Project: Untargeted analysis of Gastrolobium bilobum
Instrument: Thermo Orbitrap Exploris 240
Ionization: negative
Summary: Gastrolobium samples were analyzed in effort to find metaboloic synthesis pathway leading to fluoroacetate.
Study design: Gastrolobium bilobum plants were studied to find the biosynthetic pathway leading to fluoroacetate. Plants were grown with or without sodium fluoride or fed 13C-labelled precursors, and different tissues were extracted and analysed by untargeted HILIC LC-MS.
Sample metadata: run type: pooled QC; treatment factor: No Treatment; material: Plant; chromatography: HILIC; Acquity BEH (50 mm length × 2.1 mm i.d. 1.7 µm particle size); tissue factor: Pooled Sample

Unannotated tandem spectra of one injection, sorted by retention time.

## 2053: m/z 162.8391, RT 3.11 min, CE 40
strong (>30%): 118.993 162.839
medium (5-30%): 44.998

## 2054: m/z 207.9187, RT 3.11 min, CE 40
strong (>30%): 61.988 202.079
medium (5-30%): 163.929 203.083
weak (<5%): 87.926

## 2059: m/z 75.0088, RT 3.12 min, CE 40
strong (>30%): 75.009
weak (<5%): 53.194

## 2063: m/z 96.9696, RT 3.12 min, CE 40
strong (>30%): 78.959 96.970
medium (5-30%): 87.406 91.420

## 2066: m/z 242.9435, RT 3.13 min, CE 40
strong (>30%): 174.956 202.079
medium (5-30%): 118.967 146.961 152.905 203.082 227.063
weak (<5%): 196.895

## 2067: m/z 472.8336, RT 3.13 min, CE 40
strong (>30%): 102.949 146.939 190.929 202.079
medium (5-30%): 203.083
weak (<5%): 336.865

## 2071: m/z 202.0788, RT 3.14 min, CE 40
strong (>30%): 202.079
weak (<5%): 81.539 91.748 110.153 123.047 133.643

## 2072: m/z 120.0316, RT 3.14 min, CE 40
strong (>30%): 61.988 93.021 120.031
medium (5-30%): 95.956

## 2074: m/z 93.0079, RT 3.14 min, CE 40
strong (>30%): 44.998 47.002
medium (5-30%): 65.015 66.010
weak (<5%): 42.028

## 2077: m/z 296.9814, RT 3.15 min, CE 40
strong (>30%): 68.996 112.986 202.079
medium (5-30%): 203.083
weak (<5%): 202.103

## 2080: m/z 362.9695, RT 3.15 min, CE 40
strong (>30%): 202.079
medium (5-30%): 168.989 174.955 203.083 318.980
weak (<5%): 64.048 114.950 118.993 354.213

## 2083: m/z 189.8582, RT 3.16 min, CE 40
strong (>30%): 143.865
medium (5-30%): 61.909 61.988 161.876 161.895 189.859

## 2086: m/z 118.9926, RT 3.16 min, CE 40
strong (>30%): 48.112 80.407 84.906 89.076 112.493 118.992

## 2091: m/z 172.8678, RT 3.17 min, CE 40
strong (>30%): 128.878
medium (5-30%): 154.948
weak (<5%): 44.417 47.512 47.561 48.248 60.562 106.256 114.657 172.868

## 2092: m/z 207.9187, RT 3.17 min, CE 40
strong (>30%): 61.988 202.079
medium (5-30%): 163.929 203.082

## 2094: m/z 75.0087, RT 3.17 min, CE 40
strong (>30%): 75.009
weak (<5%): 40.402 50.142 57.676 72.164

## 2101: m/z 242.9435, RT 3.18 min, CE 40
strong (>30%): 146.961 174.956 202.079
medium (5-30%): 118.966 152.905 203.082
weak (<5%): 78.959

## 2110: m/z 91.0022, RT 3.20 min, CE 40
strong (>30%): 44.998 47.002
medium (5-30%): 66.010
weak (<5%): 65.015

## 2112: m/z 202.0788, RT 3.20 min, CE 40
strong (>30%): 202.079
weak (<5%): 50.572 52.514

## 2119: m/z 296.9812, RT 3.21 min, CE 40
strong (>30%): 68.996 112.986 202.079
medium (5-30%): 203.083
weak (<5%): 69.066 153.194 178.217 183.012 190.052 191.771

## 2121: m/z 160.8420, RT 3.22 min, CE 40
strong (>30%): 160.842
weak (<5%): 44.074 66.010 70.029 80.960 141.858 145.027

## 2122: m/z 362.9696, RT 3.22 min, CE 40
strong (>30%): 202.079
medium (5-30%): 168.990 203.083 318.979
weak (<5%): 111.088 174.956

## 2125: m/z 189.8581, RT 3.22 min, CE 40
strong (>30%): 143.865 189.858
medium (5-30%): 61.988 161.876

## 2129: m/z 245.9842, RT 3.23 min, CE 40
strong (>30%): 61.988 202.079
medium (5-30%): 203.083 227.045
weak (<5%): 140.936 227.067

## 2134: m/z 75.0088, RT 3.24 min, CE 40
strong (>30%): 75.009
weak (<5%): 53.575

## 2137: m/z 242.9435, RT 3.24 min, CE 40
strong (>30%): 146.961 174.956 202.079
medium (5-30%): 118.967 152.905 203.083 227.057
weak (<5%): 142.006 146.939 196.895 202.054

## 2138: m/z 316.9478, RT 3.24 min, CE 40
strong (>30%): 112.986 202.079
medium (5-30%): 92.920 136.910 180.900 180.921 180.973 203.083 248.909
weak (<5%): 76.041 134.048 196.894

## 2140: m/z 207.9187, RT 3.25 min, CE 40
strong (>30%): 61.988 202.079
medium (5-30%): 163.929 203.082

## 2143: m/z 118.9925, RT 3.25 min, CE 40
strong (>30%): 59.475 75.626 81.101 91.401 104.330 118.993
medium (5-30%): 93.544

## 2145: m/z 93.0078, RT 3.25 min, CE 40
strong (>30%): 44.998 47.002
medium (5-30%): 66.010
weak (<5%): 65.015

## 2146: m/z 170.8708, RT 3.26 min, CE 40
strong (>30%): 126.881
weak (<5%): 170.871

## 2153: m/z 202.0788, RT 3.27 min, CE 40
strong (>30%): 202.079
weak (<5%): 56.702 78.143 83.644 88.317 97.961 100.722 172.619

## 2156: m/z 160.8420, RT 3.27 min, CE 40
strong (>30%): 160.842
weak (<5%): 43.106 45.312 51.918 52.653 80.642 89.842

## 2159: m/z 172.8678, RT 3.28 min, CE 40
strong (>30%): 128.878
medium (5-30%): 154.947

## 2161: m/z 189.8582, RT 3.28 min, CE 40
strong (>30%): 143.865 161.876
medium (5-30%): 53.914 61.988 101.951 189.859

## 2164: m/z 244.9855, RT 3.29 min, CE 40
strong (>30%): 61.988 202.079
medium (5-30%): 203.083
weak (<5%): 227.049

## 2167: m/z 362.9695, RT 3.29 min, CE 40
strong (>30%): 202.079
medium (5-30%): 118.993 168.990 203.083 318.981
weak (<5%): 133.900 156.020 158.978 202.931 324.804

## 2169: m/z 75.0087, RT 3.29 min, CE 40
strong (>30%): 75.009
weak (<5%): 51.466 60.729

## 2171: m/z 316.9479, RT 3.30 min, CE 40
strong (>30%): 112.986 136.910 202.079
medium (5-30%): 92.920 180.901 180.973 203.082 248.909
weak (<5%): 305.930

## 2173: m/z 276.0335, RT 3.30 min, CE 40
strong (>30%): 191.056 202.079
medium (5-30%): 61.988 163.929 203.082 227.045 276.034
weak (<5%): 85.029 222.112 227.069 268.058

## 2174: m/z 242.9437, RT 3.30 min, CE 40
strong (>30%): 146.961 174.956 202.079
medium (5-30%): 118.967 152.904 203.083
weak (<5%): 78.959 227.062

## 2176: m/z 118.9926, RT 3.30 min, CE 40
strong (>30%): 118.993
medium (5-30%): 110.185 111.420

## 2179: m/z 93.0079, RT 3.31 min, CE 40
strong (>30%): 44.998 47.002
medium (5-30%): 65.015 66.010
weak (<5%): 41.928 46.002

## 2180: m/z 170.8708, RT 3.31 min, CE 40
strong (>30%): 126.881
weak (<5%): 68.976 102.957 112.986 125.873

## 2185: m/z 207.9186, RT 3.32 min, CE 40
strong (>30%): 61.988 202.079
medium (5-30%): 87.925 119.939 163.929 203.083
weak (<5%): 77.888 83.928 202.103

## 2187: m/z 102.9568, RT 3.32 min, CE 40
strong (>30%): 58.959 74.963 102.957

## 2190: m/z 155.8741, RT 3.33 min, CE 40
strong (>30%): 57.976 155.875
medium (5-30%): 48.374 51.690 53.146 75.380 80.398 87.211 100.305 118.056

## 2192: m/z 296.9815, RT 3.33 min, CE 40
strong (>30%): 112.986 202.079
medium (5-30%): 68.996 203.082
weak (<5%): 64.916 76.934 90.866 102.957 183.013 256.717

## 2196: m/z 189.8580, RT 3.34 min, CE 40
strong (>30%): 143.865 161.876 189.859
medium (5-30%): 61.988 78.931 161.893

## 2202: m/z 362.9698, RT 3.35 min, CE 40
strong (>30%): 202.079
medium (5-30%): 118.993 168.990 203.083 318.979
weak (<5%): 92.044 114.950 160.113

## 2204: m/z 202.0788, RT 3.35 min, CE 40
strong (>30%): 202.079
weak (<5%): 50.851 83.804 86.419 93.852 142.122 169.945

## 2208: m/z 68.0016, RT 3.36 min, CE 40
strong (>30%): 44.966 46.594 49.344 50.309 59.366

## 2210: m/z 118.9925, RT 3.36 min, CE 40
strong (>30%): 66.010 118.993
medium (5-30%): 55.020 99.074

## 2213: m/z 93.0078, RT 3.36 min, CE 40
strong (>30%): 44.998 47.002
medium (5-30%): 65.015 66.010
weak (<5%): 62.013

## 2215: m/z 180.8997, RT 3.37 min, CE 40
strong (>30%): 44.998 92.920 112.986 136.910
medium (5-30%): 86.987

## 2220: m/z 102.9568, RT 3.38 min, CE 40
strong (>30%): 44.998 102.957

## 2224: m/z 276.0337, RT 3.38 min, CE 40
strong (>30%): 191.056 202.079
medium (5-30%): 61.988 163.929 191.020 203.083 207.920 276.034
weak (<5%): 52.060 55.956 85.030 102.949 111.010 202.055 256.922

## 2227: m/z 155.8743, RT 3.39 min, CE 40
strong (>30%): 57.976 155.874
medium (5-30%): 53.099 58.471 69.298 71.867 73.644 110.485 137.370

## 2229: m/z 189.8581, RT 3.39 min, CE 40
strong (>30%): 143.865
medium (5-30%): 61.988 72.996 101.953 161.876 161.893 167.183 189.859

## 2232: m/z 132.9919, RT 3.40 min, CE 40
strong (>30%): 71.014 115.004
medium (5-30%): 68.996 112.985

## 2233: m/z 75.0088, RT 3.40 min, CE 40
strong (>30%): 75.009
medium (5-30%): 52.932
weak (<5%): 45.071 48.425 52.521 56.677

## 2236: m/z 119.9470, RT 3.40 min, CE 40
strong (>30%): 61.988
medium (5-30%): 93.021 119.947

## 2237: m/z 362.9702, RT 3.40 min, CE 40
strong (>30%): 202.079
medium (5-30%): 118.993 168.989 203.083 318.979
weak (<5%): 114.950 118.092 128.929 174.956 202.928

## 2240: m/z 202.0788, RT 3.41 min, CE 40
strong (>30%): 202.079
weak (<5%): 47.872 51.426 73.041 76.813 83.150 83.176 176.146

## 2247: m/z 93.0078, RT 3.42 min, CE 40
strong (>30%): 44.998 47.002
medium (5-30%): 46.001 65.014 66.010

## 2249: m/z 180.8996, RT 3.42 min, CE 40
strong (>30%): 44.998 92.920 112.986 136.910
medium (5-30%): 43.020 68.996 86.986 111.091

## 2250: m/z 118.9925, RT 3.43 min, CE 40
strong (>30%): 118.993
medium (5-30%): 49.026 49.899

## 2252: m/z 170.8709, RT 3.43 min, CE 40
strong (>30%): 126.881
medium (5-30%): 44.813 50.571 58.651 102.957 145.700

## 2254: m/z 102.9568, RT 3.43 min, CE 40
strong (>30%): 44.998 58.959 71.939 102.957

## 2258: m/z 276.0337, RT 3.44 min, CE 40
strong (>30%): 191.056 202.079
medium (5-30%): 61.988 163.929 191.022 203.083 207.918 276.034
weak (<5%): 85.030 102.949 133.935 185.886 202.103

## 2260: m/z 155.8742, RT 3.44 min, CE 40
strong (>30%): 57.976 155.874
medium (5-30%): 47.838 52.251 55.784 104.187 123.371

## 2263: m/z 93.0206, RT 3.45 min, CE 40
strong (>30%): 44.998 47.002 93.021
medium (5-30%): 65.015 66.010

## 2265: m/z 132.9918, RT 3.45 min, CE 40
strong (>30%): 71.014 115.004
medium (5-30%): 112.986

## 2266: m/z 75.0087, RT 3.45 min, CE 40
strong (>30%): 75.009
medium (5-30%): 49.151
